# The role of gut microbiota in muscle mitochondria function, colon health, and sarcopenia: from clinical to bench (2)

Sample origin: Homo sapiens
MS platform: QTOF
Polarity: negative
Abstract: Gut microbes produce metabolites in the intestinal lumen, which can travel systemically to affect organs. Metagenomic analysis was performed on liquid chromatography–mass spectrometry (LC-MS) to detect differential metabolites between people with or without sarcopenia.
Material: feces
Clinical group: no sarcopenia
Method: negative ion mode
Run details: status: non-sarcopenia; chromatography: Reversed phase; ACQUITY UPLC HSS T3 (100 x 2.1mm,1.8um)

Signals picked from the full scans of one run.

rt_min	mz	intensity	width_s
12.15	501.024	1.4e3	2
12.16	378.983	4.1e3	4
12.16	517.002	3.8e3	3
12.16	217.003	1.6e5	6
12.16	374.992	6.2e4	3
12.16	532.980	1.5e4	3
12.16	690.968	4.0e3	3
12.16	614.983	2.4e3	3
12.16	220.996	1.9e3	6
12.17	173.013	7.8e3	6
12.17	392.964	6.0e3	4
12.17	456.994	2.8e3	5
12.17	550.952	2.6e3	3
12.18	234.975	1.5e4	6
12.18	410.936	3.2e3	4
12.20	210.931	1.5e3	8
12.22	980.013	2.2e3	14
12.30	192.958	3.0e3	10
12.30	219.977	2.5e3	11
12.35	143.868	1.5e3	4
12.35	257.819	2.6e3	2
12.36	153.868	2.7e3	9
12.37	134.894	4.6e3	9
12.37	164.837	4.4e3	6
12.38	197.808	3.5e4	20
12.38	195.811	3.0e4	20
12.38	199.805	1.4e4	20
12.38	162.839	1.3e4	20
12.38	114.934	3.6e3	13
12.38	118.927	2.5e3	11
12.38	201.802	2.4e3	20
12.38	136.892	1.5e3	10
12.39	116.929	1.3e5	11
12.39	99.926	1.9e4	12
12.39	117.929	9.8e3	12
12.41	209.949	4.9e3	6
12.41	225.926	1.9e3	14
12.41	197.903	1.7e3	11
12.42	243.899	2.7e3	4
12.45	219.978	2.0e3	14
12.45	255.821	2.3e3	12
12.60	141.868	1.8e3	12
12.60	219.850	3.2e3	19
12.61	221.848	2.3e3	19
12.71	330.842	1.9e3	17
12.73	97.960	3.8e3	17
12.74	79.958	3.5e4	16
12.74	216.909	4.0e3	18
12.74	254.949	2.0e3	23
12.75	96.961	8.6e5	17
12.75	98.957	2.3e4	17
12.75	232.874	3.0e3	17
12.75	292.895	2.3e3	19
12.75	81.954	1.5e3	17
12.75	194.928	6.8e3	25
12.75	254.856	2.0e3	26
12.82	151.887	1.8e3	23
12.84	247.839	3.6e3	25
12.93	167.882	1.7e3	36
